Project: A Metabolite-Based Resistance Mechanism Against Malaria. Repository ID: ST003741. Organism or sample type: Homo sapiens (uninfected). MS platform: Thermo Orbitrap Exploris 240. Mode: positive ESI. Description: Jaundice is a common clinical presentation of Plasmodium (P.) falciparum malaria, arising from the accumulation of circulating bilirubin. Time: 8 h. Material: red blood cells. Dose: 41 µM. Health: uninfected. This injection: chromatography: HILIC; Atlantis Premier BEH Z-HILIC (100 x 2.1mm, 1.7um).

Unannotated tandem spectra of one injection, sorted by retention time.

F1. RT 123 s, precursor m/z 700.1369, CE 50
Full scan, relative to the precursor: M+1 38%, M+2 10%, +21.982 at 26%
108.059 890
136.872 903
188.857 823
362.776 786
663.723 999

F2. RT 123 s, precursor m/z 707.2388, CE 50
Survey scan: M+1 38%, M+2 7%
82.886 896
83.213 783
94.287 924
127.315 865
401.878 892
430.260 999

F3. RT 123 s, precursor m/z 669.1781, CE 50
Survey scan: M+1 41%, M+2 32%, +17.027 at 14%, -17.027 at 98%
105.982 828
237.731 784
320.378 772
414.671 720
557.168 644
558.811 799
616.182 999

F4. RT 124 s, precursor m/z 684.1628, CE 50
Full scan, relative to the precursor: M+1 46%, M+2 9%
486.532 119
498.151 253
521.139 999
579.138 125
594.169 498
612.181 231
656.173 145

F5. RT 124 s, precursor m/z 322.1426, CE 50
86.593 999
107.959 864
155.465 905
273.042 895

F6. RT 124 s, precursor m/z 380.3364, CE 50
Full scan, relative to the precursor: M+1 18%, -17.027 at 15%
78.887 896
229.978 953
264.267 999
296.052 966

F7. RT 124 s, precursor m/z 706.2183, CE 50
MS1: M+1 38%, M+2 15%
114.005 603
557.165 999
562.264 701
616.169 968

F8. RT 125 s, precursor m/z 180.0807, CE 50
55.054 775
57.044 546
61.002 603
64.027 475
64.994 501
73.078 658
87.027 905
162.057 661
180.082 999

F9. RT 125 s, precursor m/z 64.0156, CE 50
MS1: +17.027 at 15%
45.864 999

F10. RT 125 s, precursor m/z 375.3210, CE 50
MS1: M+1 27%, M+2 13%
59.944 999
62.882 951
75.351 737
185.629 950

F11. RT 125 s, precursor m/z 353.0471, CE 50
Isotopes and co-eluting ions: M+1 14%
112.030 138
117.876 142
139.183 129
271.076 428
308.339 141
353.048 999

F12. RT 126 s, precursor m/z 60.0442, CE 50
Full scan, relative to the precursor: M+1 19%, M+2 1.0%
42.034 13
43.018 361
60.044 999

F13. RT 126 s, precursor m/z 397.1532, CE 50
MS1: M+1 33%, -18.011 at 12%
52.865 863
79.326 912
99.213 927
130.023 908
262.461 999
361.608 856

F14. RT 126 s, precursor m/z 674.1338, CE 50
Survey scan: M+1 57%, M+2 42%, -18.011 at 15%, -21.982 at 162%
404.336 334
444.140 339
456.532 352
497.145 423
498.148 895
557.164 748
616.177 999

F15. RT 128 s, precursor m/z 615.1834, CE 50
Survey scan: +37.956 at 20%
417.006 63
425.801 61
438.991 50
467.114 86
482.133 139
483.130 72
495.147 67
496.152 514
497.155 889
498.150 115
556.169 853
556.269 92
557.163 125
615.183 999

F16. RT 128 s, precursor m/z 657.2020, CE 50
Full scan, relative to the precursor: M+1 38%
414.112 886
436.203 913
469.228 873
518.900 999
644.079 937

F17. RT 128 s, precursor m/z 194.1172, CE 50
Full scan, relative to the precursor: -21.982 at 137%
58.065 307
107.049 298
135.044 999
194.118 579

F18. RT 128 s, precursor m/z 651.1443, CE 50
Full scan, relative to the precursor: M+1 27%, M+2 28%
109.063 96
152.983 103
369.185 116
446.999 136
467.093 132
482.117 384
483.126 638
497.144 539
498.150 484
541.133 243
542.141 284
555.144 128
557.165 603
592.136 230
615.165 999
616.178 200
651.152 296

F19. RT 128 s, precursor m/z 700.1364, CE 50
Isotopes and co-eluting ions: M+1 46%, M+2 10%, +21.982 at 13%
84.354 819
315.207 843
498.148 999

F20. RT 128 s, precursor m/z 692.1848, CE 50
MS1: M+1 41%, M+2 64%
382.431 121
483.128 142
497.144 306
498.149 757
557.161 838
616.175 999

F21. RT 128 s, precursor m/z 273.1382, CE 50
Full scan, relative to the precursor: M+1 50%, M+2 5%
73.079 313
76.985 324
167.072 468
180.081 999
181.089 332
273.140 693

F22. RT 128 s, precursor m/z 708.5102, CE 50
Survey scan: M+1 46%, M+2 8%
79.923 250
186.790 214
327.078 999
383.142 390
422.055 196
439.204 528
495.265 485
551.331 605
607.393 282

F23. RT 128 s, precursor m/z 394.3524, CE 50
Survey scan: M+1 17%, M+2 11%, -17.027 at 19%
81.451 701
90.809 679
134.097 846
315.383 856
394.349 999

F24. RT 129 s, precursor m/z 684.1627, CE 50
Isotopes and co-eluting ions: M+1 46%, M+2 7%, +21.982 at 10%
406.927 220
498.156 215
521.141 999
594.166 586
612.177 209
616.368 207

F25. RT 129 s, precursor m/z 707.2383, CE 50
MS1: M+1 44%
81.592 785
94.870 785
506.746 999
634.515 913

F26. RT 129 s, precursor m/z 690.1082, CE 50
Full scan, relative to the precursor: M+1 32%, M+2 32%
217.217 441
497.143 609
498.151 695
557.157 999
592.509 521
616.179 960

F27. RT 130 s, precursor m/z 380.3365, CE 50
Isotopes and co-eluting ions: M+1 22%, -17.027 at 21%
54.139 805
62.286 650
90.389 596
228.411 691
264.269 999

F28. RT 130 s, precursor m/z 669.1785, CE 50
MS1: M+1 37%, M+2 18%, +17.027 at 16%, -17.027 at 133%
70.851 647
75.818 648
105.233 672
115.239 642
116.366 595
120.792 651
126.782 647
163.404 755
302.103 681
616.173 999

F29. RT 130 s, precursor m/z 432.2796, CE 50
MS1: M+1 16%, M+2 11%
56.190 947
59.455 919
95.268 892
114.432 918
182.454 999
245.785 869
405.335 961

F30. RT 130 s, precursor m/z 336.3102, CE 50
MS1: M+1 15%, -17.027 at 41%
62.887 972
74.764 887
175.653 999
240.318 930

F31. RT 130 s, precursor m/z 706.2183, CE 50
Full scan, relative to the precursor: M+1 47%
110.596 380
177.499 368
229.521 410
497.147 485
616.171 999

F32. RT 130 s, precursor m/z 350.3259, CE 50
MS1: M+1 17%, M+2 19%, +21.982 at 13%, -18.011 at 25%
94.085 999
136.845 896
163.111 916

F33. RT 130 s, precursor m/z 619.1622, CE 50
72.936 135
126.952 125
210.093 133
224.203 136
224.236 115
459.289 115
498.149 199
499.149 364
500.149 668
501.146 999
544.207 132
559.170 146
560.165 883

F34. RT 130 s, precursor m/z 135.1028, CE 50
55.796 114
56.074 99
58.811 97
74.079 999
97.409 108
106.525 96
135.103 210

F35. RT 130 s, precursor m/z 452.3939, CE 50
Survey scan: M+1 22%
58.824 578
64.760 610
71.396 602
85.601 657
86.486 520
89.060 999
115.612 593
156.330 487

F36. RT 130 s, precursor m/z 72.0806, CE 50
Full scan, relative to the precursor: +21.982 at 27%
44.050 199
72.081 999

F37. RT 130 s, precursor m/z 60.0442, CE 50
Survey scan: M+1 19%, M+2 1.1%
42.034 11
43.018 317
60.044 999

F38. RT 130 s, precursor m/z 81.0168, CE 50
41.553 37
41.717 48
47.695 36
63.007 84
65.994 229
68.288 48
69.282 46
81.017 999

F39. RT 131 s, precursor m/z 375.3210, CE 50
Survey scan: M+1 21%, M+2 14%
78.823 961
91.307 877
95.914 814
98.167 840
142.384 931
192.956 933
199.485 817
256.365 999

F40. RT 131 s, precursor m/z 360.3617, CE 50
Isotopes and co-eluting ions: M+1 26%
58.065 411
91.054 999
110.043 252
184.047 259
268.299 361
360.359 786

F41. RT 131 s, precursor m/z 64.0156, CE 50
42.339 844
43.019 854
43.704 999
43.935 964
44.038 864
44.521 876
44.938 884
46.562 805
47.244 941
47.987 925
48.519 829
51.284 857
51.602 966
54.369 895
54.564 967
56.036 907
56.517 870
58.332 880
59.118 933
59.876 821
61.186 918
61.509 957

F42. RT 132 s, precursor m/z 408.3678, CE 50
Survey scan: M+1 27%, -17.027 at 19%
61.766 814
74.660 836
89.059 999
131.372 691
131.508 889
262.528 975

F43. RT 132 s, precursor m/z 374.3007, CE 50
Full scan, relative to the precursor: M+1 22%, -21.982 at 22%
96.863 912
117.198 999
121.360 937
224.094 785

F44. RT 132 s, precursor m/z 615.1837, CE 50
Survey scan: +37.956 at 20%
105.913 59
204.903 61
209.099 50
238.072 57
481.129 76
482.133 183
495.147 88
496.148 409
497.157 793
498.152 158
556.170 688
557.161 129
615.185 999

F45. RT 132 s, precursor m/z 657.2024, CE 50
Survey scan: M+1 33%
141.813 999
165.488 987
362.678 952
406.985 896

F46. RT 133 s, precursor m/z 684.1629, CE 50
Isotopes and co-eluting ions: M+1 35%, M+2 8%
82.925 201
128.093 205
521.138 999
527.209 209
557.328 196
594.168 500
612.182 235

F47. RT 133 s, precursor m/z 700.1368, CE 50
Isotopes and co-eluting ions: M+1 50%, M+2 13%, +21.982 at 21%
128.891 858
146.861 950
209.263 968
490.185 999
575.571 993

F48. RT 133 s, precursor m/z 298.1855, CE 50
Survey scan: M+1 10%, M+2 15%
61.950 642
64.095 659
69.940 631
70.086 699
71.903 625
87.049 857
89.098 659
90.882 863
91.944 793
93.032 729
94.115 695
109.949 650
126.071 669
136.837 671
143.879 766
148.063 657
161.853 730
167.927 621
186.843 675
195.107 732
213.962 699
220.247 950
222.814 764
225.906 773
261.927 721
273.266 999
288.215 714
292.097 661

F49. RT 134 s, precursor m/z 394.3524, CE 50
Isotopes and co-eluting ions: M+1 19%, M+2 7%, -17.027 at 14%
51.534 918
57.181 961
61.212 974
116.399 853
219.531 777
370.016 999

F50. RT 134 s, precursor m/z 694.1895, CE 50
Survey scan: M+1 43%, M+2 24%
217.870 433
268.886 381
497.139 628
498.152 532
557.164 834
616.181 999

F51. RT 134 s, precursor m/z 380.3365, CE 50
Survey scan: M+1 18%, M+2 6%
50.176 681
53.693 727
55.524 721
65.155 642
70.110 645
87.250 747
119.342 827
129.732 802
211.107 926
264.266 999
266.901 776
